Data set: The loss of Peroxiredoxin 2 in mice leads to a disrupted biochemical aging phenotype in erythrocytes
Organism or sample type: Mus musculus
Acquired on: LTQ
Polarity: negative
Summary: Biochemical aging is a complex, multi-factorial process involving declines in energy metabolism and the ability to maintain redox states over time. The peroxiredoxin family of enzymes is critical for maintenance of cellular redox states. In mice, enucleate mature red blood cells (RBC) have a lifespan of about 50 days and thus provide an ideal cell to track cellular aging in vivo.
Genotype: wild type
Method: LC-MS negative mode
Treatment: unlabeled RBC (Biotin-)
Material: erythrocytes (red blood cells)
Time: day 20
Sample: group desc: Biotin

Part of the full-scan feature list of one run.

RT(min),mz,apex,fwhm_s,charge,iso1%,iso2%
0.69,390.8,1.1e4,5,-,-,-
0.69,787.4,1.1e4,3,1,73,-
0.69,696.5,1.1e4,3,-,-,-
0.69,705.0,1.1e4,3,-,-,-
0.69,635.2,1.1e4,6,-,-,-
0.69,744.7,1.0e4,4,-,-,-
0.69,678.8,1.0e4,2,-,-,-
0.69,523.2,9.7e3,3,-,-,-
0.69,615.1,9.7e3,3,-,-,-
0.69,116.1,9.3e3,5,-,-,-
0.69,864.1,9.2e3,2,1,82,-
0.69,699.6,8.8e3,4,-,-,-
0.69,108.1,8.6e3,44,-,-,-
0.69,902.8,8.0e3,3,-,-,-
0.69,751.2,6.0e3,3,-,-,-
0.70,743.8,1.3e4,3,-,-,-
0.70,757.4,1.3e4,3,1,57,-
0.70,657.6,1.2e4,3,-,-,-
0.70,734.1,1.2e4,2,1,75,-
0.70,549.0,1.2e4,4,-,-,-
0.70,759.2,1.2e4,4,-,-,-
0.70,771.9,1.1e4,3,-,-,-
0.70,816.6,1.1e4,3,-,-,-
0.70,639.8,1.1e4,3,-,-,-
0.70,772.9,1.1e4,3,-,-,-
0.70,845.1,1.1e4,3,-,-,-
0.70,761.3,1.0e4,3,-,-,-
0.70,778.7,1.0e4,4,-,-,-
0.70,753.0,1.0e4,4,-,-,-
0.70,692.1,1.0e4,4,-,-,-
0.70,560.7,1.0e4,4,-,-,-
0.70,702.3,9.9e3,6,-,-,-
0.70,827.2,9.8e3,3,-,-,-
0.70,284.0,9.2e3,3,-,-,-
0.70,782.0,8.3e3,3,-,-,-
0.70,837.1,8.0e3,4,-,-,-
0.70,747.7,7.7e3,4,-,-,-
0.70,881.9,7.6e3,5,-,-,-
0.70,181.2,7.5e3,7,-,-,-
0.70,117.2,7.3e3,34,-,-,-
0.71,539.1,1.3e4,3,-,-,-
0.71,591.5,1.2e4,6,-,-,-
0.71,691.4,1.1e4,3,-,-,-
0.71,701.3,1.1e4,3,-,-,-
0.71,654.5,9.7e3,3,-,-,-
0.71,725.4,9.6e3,4,-,-,-
0.71,298.2,9.6e3,4,-,-,-
0.71,717.7,9.1e3,3,-,-,-
0.71,674.4,9.0e3,3,-,-,-
0.71,769.9,8.8e3,4,-,-,-
0.71,753.8,8.7e3,4,-,-,-
0.71,623.9,8.4e3,4,-,-,-
0.71,683.9,8.3e3,3,-,-,-
0.71,684.7,7.9e3,3,-,-,-
0.71,752.1,7.4e3,4,-,-,-
0.71,659.5,1.3e4,3,-,-,-
0.71,323.8,1.2e4,5,-,-,-
0.71,854.1,1.2e4,3,1,83,-
0.71,563.8,1.2e4,5,-,-,-
0.71,675.0,1.2e4,4,-,-,-
0.71,628.9,1.2e4,5,-,-,-
0.71,857.7,1.2e4,2,1,72,-
0.71,278.8,1.2e4,6,-,-,-
0.71,614.1,1.1e4,5,-,-,-
0.71,767.9,1.1e4,3,-,-,-
0.71,248.0,1.1e4,2,-,-,-
0.71,331.1,1.1e4,5,-,-,-
0.71,809.1,1.1e4,3,1,79,-
0.71,907.0,1.0e4,2,-,-,-
0.71,722.9,1.0e4,2,-,-,-
0.71,690.0,1.0e4,4,-,-,-
0.71,698.3,1.0e4,6,-,-,-
0.71,764.8,9.9e3,5,-,-,-
0.71,822.1,9.6e3,2,-,-,-
0.71,168.2,9.4e3,3,-,-,-
0.71,786.9,8.7e3,2,-,-,-
0.71,865.9,8.3e3,4,-,-,-
0.71,927.4,7.7e3,2,-,-,-
0.71,148.3,6.0e3,3,-,-,-
0.72,852.4,1.2e4,4,-,-,-
0.72,524.8,1.2e4,3,-,-,-
0.72,351.0,1.1e4,2,-,-,-
0.72,653.7,1.1e4,4,-,-,-
0.72,703.5,8.8e3,2,-,-,-
0.72,911.7,8.3e3,3,-,-,-
0.72,847.7,8.0e3,2,-,-,-
0.72,406.0,7.5e3,3,-,-,-
0.72,589.3,6.7e3,3,-,-,-
0.73,709.7,1.3e4,5,-,-,-
0.73,375.8,1.1e4,4,-,-,-
0.73,840.4,9.8e3,3,-,-,-
0.73,174.2,8.9e3,4,-,-,-
0.73,528.6,6.1e3,1,-,-,-
0.74,485.3,1.2e4,2,-,-,-
0.74,472.8,1.1e4,3,-,-,-
0.74,319.6,8.1e3,6,-,-,-
0.74,175.1,7.4e3,2,-,-,-
0.74,482.0,6.8e3,2,-,-,-
0.74,357.0,4.8e3,4,-,-,-
0.74,260.2,9.9e3,2,-,-,-
0.74,249.2,8.3e3,3,-,-,-
0.74,257.0,5.5e3,3,-,-,-
0.75,429.0,7.2e3,2,-,-,-
0.75,421.4,2.1e3,2,-,-,-
0.76,393.0,4.5e3,3,-,-,-
0.76,341.0,4.1e3,4,-,-,-
0.76,439.0,3.8e3,2,-,-,-
0.76,339.0,3.4e3,3,-,-,-
0.76,102.3,3.2e3,32,-,-,-
0.76,415.2,2.7e3,3,-,-,-
0.76,234.9,2.4e3,4,-,-,-
0.76,298.9,1.9e3,3,-,-,-
0.76,550.9,1.9e3,2,-,-,-
0.76,280.2,1.4e3,3,-,-,-
0.76,220.2,7.9e3,4,-,-,-
0.76,329.1,6.6e3,2,-,-,-
0.76,321.2,4.4e3,2,-,-,-
0.76,416.1,3.8e3,3,-,-,-
0.76,304.1,3.6e3,2,-,-,-
0.76,377.1,3.5e3,3,-,-,-
0.76,418.1,2.3e3,3,-,-,-
0.77,479.9,5.9e3,3,-,-,-
0.77,341.9,3.9e3,2,-,-,-
0.77,176.1,3.0e3,4,-,-,-
0.77,156.2,2.3e3,3,-,-,-
0.77,297.3,1.9e3,3,-,-,-
0.77,465.1,1.8e3,3,-,-,-
0.77,389.1,1.3e3,2,-,-,-
0.78,409.2,1.1e4,2,-,-,-
0.78,338.1,7.7e3,3,-,-,-
0.78,309.2,5.6e3,2,-,-,-
0.78,195.1,3.5e3,4,-,-,-
0.78,401.1,3.2e3,2,1,33,-
0.78,335.9,2.7e3,4,-,-,-
0.78,198.1,2.1e3,5,-,-,-
0.78,279.2,1.8e3,9,-,-,-
0.78,430.7,1.2e3,3,-,-,-
0.79,114.2,1.1e4,3,-,-,-
0.79,225.9,1.0e4,3,-,-,-
0.79,207.2,5.8e3,5,-,-,-
0.79,501.3,4.0e3,3,-,-,-
0.79,236.3,1.2e3,5,-,-,-
0.79,420.7,1.1e3,2,-,-,-
0.79,251.3,1.0e3,2,-,-,-
0.79,301.1,9.4e2,10,-,-,-
0.79,468.1,1.7e3,5,-,-,-
0.79,384.0,1.6e3,3,-,-,-
0.80,253.2,5.3e3,4,-,-,-
0.80,141.2,3.9e3,50,-,-,-
0.80,438.1,1.1e3,4,-,-,-
0.81,196.1,4.0e3,3,-,-,-
0.81,262.0,1.0e3,3,-,-,-
0.82,414.9,2.7e3,2,-,-,-
0.82,211.1,2.7e3,7,-,-,-
0.82,575.0,2.4e3,2,1,30,-
0.82,330.7,2.0e3,3,-,-,-
0.82,584.1,1.1e3,2,-,-,-
0.82,534.2,1.0e3,2,-,-,-
0.82,273.8,9.9e3,3,1,23,-
0.82,244.1,5.5e3,3,-,-,-
0.82,276.0,5.3e3,4,-,-,-
0.82,494.9,2.1e3,3,1,29,-
0.82,264.1,2.0e3,2,-,-,-
0.82,479.1,1.8e3,2,-,-,-
0.82,316.4,1.5e3,4,-,-,-
0.82,266.1,1.4e3,4,-,-,-
0.82,295.4,1.1e3,3,-,-,-
0.82,268.1,9.3e2,2,-,-,-
0.82,686.1,9.3e2,3,-,-,-
0.83,243.1,4.4e3,4,-,-,-
0.83,326.3,1.1e3,3,-,-,-
0.83,497.0,1.0e3,2,-,-,-
0.83,325.2,9.5e2,3,-,-,-
0.84,267.1,1.9e3,5,-,-,-
0.85,241.2,3.6e3,10,-,-,-
0.85,140.1,2.1e3,25,-,-,-
0.85,252.6,1.4e3,6,-,-,-
0.86,285.7,1.2e3,5,-,-,-
0.88,360.2,3.1e3,3,-,-,-
0.88,273.5,9.9e2,3,-,-,-
0.89,321.1,9.8e2,4,-,-,-
0.90,288.1,7.3e3,3,1,18,-
0.91,643.1,2.9e3,2,1,35,-
0.91,246.2,1.8e3,5,-,-,-
0.91,344.5,1.1e3,5,-,-,-
0.92,482.2,1.1e3,4,-,-,-
0.93,543.7,2.0e3,6,1,39,-
0.95,242.3,1.3e3,3,-,-,-
0.95,275.8,1.2e3,2,-,-,-
0.95,485.2,1.2e3,2,1,26,-
0.95,196.1,2.9e3,4,-,-,-
0.95,248.0,2.8e3,3,-,-,-
0.95,202.1,2.2e3,5,-,-,-
0.95,347.8,1.4e3,4,1,37,-
0.95,466.6,1.2e3,2,-,-,-
0.97,224.1,2.7e3,2,-,-,-
0.97,260.2,1.4e3,4,-,-,-
0.97,296.2,9.8e2,4,-,-,-
0.98,360.1,1.1e3,4,-,-,-
0.98,285.3,9.5e2,3,-,-,-
